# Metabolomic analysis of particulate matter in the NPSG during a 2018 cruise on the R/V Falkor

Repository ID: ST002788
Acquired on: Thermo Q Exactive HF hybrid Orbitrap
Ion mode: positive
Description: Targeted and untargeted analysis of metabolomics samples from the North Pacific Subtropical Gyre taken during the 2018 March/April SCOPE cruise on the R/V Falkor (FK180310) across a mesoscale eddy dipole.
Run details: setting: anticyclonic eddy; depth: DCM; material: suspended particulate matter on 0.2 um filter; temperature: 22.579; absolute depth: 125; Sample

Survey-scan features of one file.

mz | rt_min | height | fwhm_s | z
502.051 | 9.24 | 7.9e4 | 28 | -
879.065 | 9.24 | 6.4e4 | 30 | -
130.980 | 9.24 | 5.2e4 | 43 | -
143.118 | 9.24 | 4.5e4 | 7 | -
71.038 | 9.26 | 2.1e5 | 48 | -
553.558 | 9.26 | 1.7e5 | 36 | -
90.092 | 9.26 | 1.4e5 | 12 | -
711.569 | 9.26 | 1.4e5 | 28 | -
105.091 | 9.26 | 6.6e4 | 67 | -
160.018 | 9.26 | 3.9e4 | 6 | -
344.041 | 9.27 | 2.8e5 | 52 | -
723.052 | 9.27 | 2.7e5 | 47 | -
341.045 | 9.27 | 2.1e5 | 49 | -
392.051 | 9.27 | 2.1e5 | 22 | -
870.079 | 9.27 | 1.8e5 | 22 | -
184.144 | 9.27 | 1.6e5 | 7 | -
611.054 | 9.27 | 1.5e5 | 28 | -
367.547 | 9.27 | 1.5e5 | 25 | -
363.553 | 9.27 | 1.4e5 | 31 | -
232.044 | 9.27 | 1.4e5 | 49 | -
551.561 | 9.27 | 1.4e5 | 30 | -
761.027 | 9.27 | 1.2e5 | 31 | -
140.107 | 9.27 | 1.1e5 | 8 | -
579.560 | 9.27 | 9.8e4 | 17 | -
739.568 | 9.27 | 9.1e4 | 26 | -
390.054 | 9.27 | 7.9e4 | 45 | -
661.060 | 9.27 | 7.5e4 | 18 | -
526.557 | 9.27 | 6.6e4 | 28 | -
556.553 | 9.27 | 6.5e4 | 30 | -
527.555 | 9.27 | 5.4e4 | 23 | -
90.061 | 9.27 | 5.0e4 | 46 | -
738.570 | 9.27 | 4.9e4 | 9 | -
871.078 | 9.29 | 2.8e5 | 26 | -
549.065 | 9.29 | 2.6e5 | 32 | -
366.549 | 9.29 | 2.2e5 | 28 | -
289.041 | 9.29 | 2.1e5 | 47 | -
471.557 | 9.29 | 1.6e5 | 30 | -
443.057 | 9.29 | 1.6e5 | 26 | -
394.048 | 9.29 | 1.2e5 | 37 | -
470.558 | 9.29 | 1.2e5 | 34 | -
555.555 | 9.29 | 9.6e4 | 37 | -
666.054 | 9.29 | 9.1e4 | 24 | -
819.072 | 9.29 | 9.0e4 | 34 | -
314.544 | 9.29 | 8.6e4 | 23 | -
869.080 | 9.29 | 8.2e4 | 18 | -
238.984 | 9.29 | 7.2e4 | 57 | -
368.546 | 9.29 | 6.8e4 | 28 | -
309.551 | 9.29 | 6.3e4 | 37 | -
741.565 | 9.29 | 5.7e4 | 13 | -
440.012 | 9.29 | 5.1e4 | 25 | -
194.070 | 9.29 | 5.0e4 | 38 | -
742.565 | 9.29 | 4.9e4 | 12 | -
871.575 | 9.29 | 4.4e4 | 29 | -
312.547 | 9.30 | 2.8e5 | 28 | -
121.068 | 9.30 | 2.4e5 | 5 | -
86.097 | 9.30 | 2.0e5 | 5 | -
505.048 | 9.30 | 2.0e5 | 36 | -
134.118 | 9.30 | 1.8e5 | 5 | -
449.048 | 9.30 | 1.5e5 | 35 | -
144.113 | 9.30 | 1.3e5 | 5 | -
172.144 | 9.30 | 1.1e5 | 4 | -
422.547 | 9.30 | 9.7e4 | 13 | -
763.023 | 9.30 | 9.1e4 | 34 | -
873.573 | 9.30 | 8.2e4 | 28 | -
758.030 | 9.30 | 8.1e4 | 20 | -
606.560 | 9.30 | 5.1e4 | 25 | -
605.562 | 9.30 | 5.0e4 | 19 | -
725.049 | 9.30 | 4.4e4 | 30 | -
201.123 | 9.30 | 3.8e4 | 4 | -
337.051 | 9.32 | 2.6e5 | 38 | -
713.567 | 9.32 | 2.1e5 | 27 | -
109.076 | 9.32 | 1.9e5 | 5 | -
310.550 | 9.32 | 1.9e5 | 38 | -
877.069 | 9.32 | 1.8e5 | 27 | 1
552.559 | 9.32 | 1.8e5 | 37 | -
760.028 | 9.32 | 1.7e5 | 22 | -
600.020 | 9.32 | 1.3e5 | 30 | -
110.060 | 9.32 | 1.3e5 | 5 | -
99.092 | 9.32 | 1.1e5 | 5 | -
654.072 | 9.32 | 9.7e4 | 24 | -
138.103 | 9.32 | 9.5e4 | 5 | -
821.069 | 9.32 | 8.7e4 | 44 | -
580.559 | 9.32 | 7.8e4 | 28 | -
327.964 | 9.32 | 6.0e4 | 30 | -
171.124 | 9.32 | 4.8e4 | 4 | -
415.558 | 9.32 | 4.6e4 | 10 | -
792.570 | 9.32 | 3.9e4 | 8 | -
128.118 | 9.33 | 2.6e5 | 6 | -
311.548 | 9.33 | 2.5e5 | 35 | -
364.552 | 9.33 | 2.3e5 | 34 | -
126.103 | 9.33 | 2.1e5 | 5 | -
151.087 | 9.33 | 2.0e5 | 5 | -
313.545 | 9.33 | 1.9e5 | 26 | -
715.565 | 9.33 | 1.6e5 | 29 | -
554.556 | 9.33 | 1.5e5 | 32 | -
85.077 | 9.33 | 1.5e5 | 5 | -
117.055 | 9.33 | 1.3e5 | 24 | -
112.087 | 9.33 | 1.3e5 | 5 | -
114.103 | 9.33 | 1.2e5 | 5 | -
599.021 | 9.33 | 1.1e5 | 21 | -
170.140 | 9.33 | 1.1e5 | 4 | -
498.057 | 9.33 | 1.0e5 | 26 | -
88.087 | 9.33 | 8.6e4 | 6 | -
73.035 | 9.33 | 8.4e4 | 29 | -
234.041 | 9.33 | 8.1e4 | 47 | -
598.022 | 9.33 | 7.3e4 | 25 | -
153.113 | 9.33 | 7.2e4 | 4 | -
127.098 | 9.33 | 7.2e4 | 7 | -
717.560 | 9.33 | 5.7e4 | 17 | -
115.958 | 9.35 | 2.8e5 | 75 | -
472.555 | 9.35 | 1.5e5 | 25 | -
121.076 | 9.35 | 8.4e4 | 6 | -
139.098 | 9.35 | 6.8e4 | 6 | -
523.560 | 9.35 | 4.2e4 | 8 | -
656.069 | 9.36 | 2.8e5 | 42 | -
421.549 | 9.36 | 2.0e5 | 37 | -
86.072 | 9.36 | 1.7e5 | 6 | -
473.554 | 9.36 | 1.5e5 | 25 | -
610.055 | 9.36 | 1.2e5 | 27 | -
710.570 | 9.36 | 8.4e4 | 25 | -
817.074 | 9.36 | 7.1e4 | 27 | -
578.562 | 9.36 | 6.9e4 | 34 | -
60.067 | 9.36 | 5.8e4 | 6 | -
182.987 | 9.36 | 4.7e4 | 29 | -
227.298 | 9.36 | 3.8e4 | 13 | -
156.978 | 9.38 | 2.8e5 | 70 | -
712.568 | 9.38 | 1.8e5 | 28 | -
117.114 | 9.38 | 1.5e5 | 4 | -
716.562 | 9.38 | 9.5e4 | 17 | -
360.507 | 9.38 | 8.0e4 | 20 | -
486.973 | 9.38 | 6.0e4 | 32 | -
188.968 | 9.38 | 5.5e4 | 20 | -
439.013 | 9.38 | 5.3e4 | 26 | -
346.038 | 9.38 | 4.0e4 | 22 | -
103.051 | 9.39 | 2.2e5 | 62 | -
153.984 | 9.39 | 1.8e5 | 55 | -
759.031 | 9.39 | 1.2e5 | 31 | -
184.967 | 9.39 | 1.2e5 | 66 | -
171.994 | 9.39 | 9.0e4 | 37 | -
115.557 | 9.39 | 8.5e4 | 25 | -
525.559 | 9.39 | 8.1e4 | 17 | -
874.571 | 9.39 | 7.8e4 | 33 | -
722.052 | 9.39 | 6.3e4 | 41 | -
524.560 | 9.39 | 5.6e4 | 10 | -
659.062 | 9.39 | 4.6e4 | 6 | -
500.005 | 9.39 | 4.2e4 | 11 | -
709.572 | 9.39 | 3.9e4 | 14 | -
762.025 | 9.41 | 1.3e5 | 36 | -
875.569 | 9.41 | 7.9e4 | 22 | -
740.567 | 9.41 | 7.0e4 | 30 | -
597.024 | 9.41 | 4.4e4 | 14 | -
664.058 | 9.42 | 1.8e5 | 43 | -
208.984 | 9.42 | 6.5e4 | 42 | -
76.027 | 9.42 | 5.0e4 | 8 | -
212.020 | 9.44 | 1.7e5 | 78 | -
182.970 | 9.44 | 1.0e5 | 53 | -
121.089 | 9.44 | 7.2e4 | 24 | -
603.015 | 9.44 | 6.5e4 | 38 | -
722.016 | 9.44 | 3.9e4 | 17 | -
174.988 | 9.46 | 1.4e5 | 50 | -
293.923 | 9.47 | 1.3e5 | 21 | -
601.018 | 9.47 | 9.9e4 | 32 | -
602.017 | 9.47 | 9.3e4 | 30 | -
325.966 | 9.47 | 5.3e4 | 41 | -
186.965 | 9.47 | 4.8e4 | 38 | -
209.981 | 9.49 | 2.8e5 | 60 | -
157.987 | 9.49 | 8.7e4 | 25 | -
133.968 | 9.49 | 5.4e4 | 28 | -
219.960 | 9.50 | 1.9e5 | 56 | -
214.017 | 9.50 | 1.3e5 | 82 | -
221.957 | 9.50 | 1.2e5 | 45 | -
267.926 | 9.50 | 9.9e4 | 13 | -
213.981 | 9.50 | 8.9e4 | 24 | -
216.021 | 9.50 | 8.7e4 | 27 | -
202.003 | 9.50 | 7.4e4 | 20 | -
201.011 | 9.50 | 6.3e4 | 18 | -
764.021 | 9.50 | 4.8e4 | 29 | -
278.954 | 9.50 | 4.4e4 | 12 | -
170.951 | 9.50 | 4.3e4 | 26 | -
223.954 | 9.50 | 3.8e4 | 11 | -
234.989 | 9.52 | 8.9e4 | 57 | -
313.883 | 9.52 | 6.9e4 | 12 | -
366.499 | 9.52 | 6.8e4 | 51 | -
128.983 | 9.52 | 6.6e4 | 65 | -
245.113 | 9.52 | 4.3e4 | 7 | -
172.007 | 9.53 | 2.4e5 | 69 | -
170.958 | 9.53 | 2.0e5 | 51 | -
252.904 | 9.53 | 1.6e5 | 17 | -
185.981 | 9.53 | 1.3e5 | 53 | -
301.906 | 9.53 | 1.3e5 | 14 | -
117.955 | 9.53 | 1.3e5 | 28 | -
217.963 | 9.53 | 1.3e5 | 54 | -
236.987 | 9.53 | 1.2e5 | 58 | -
263.932 | 9.53 | 1.1e5 | 13 | -
176.992 | 9.53 | 1.0e5 | 22 | -
383.852 | 9.53 | 9.5e4 | 15 | -
368.496 | 9.53 | 8.9e4 | 10 | -
367.497 | 9.53 | 7.7e4 | 16 | -
174.004 | 9.53 | 6.7e4 | 52 | -
174.010 | 9.53 | 6.6e4 | 17 | -
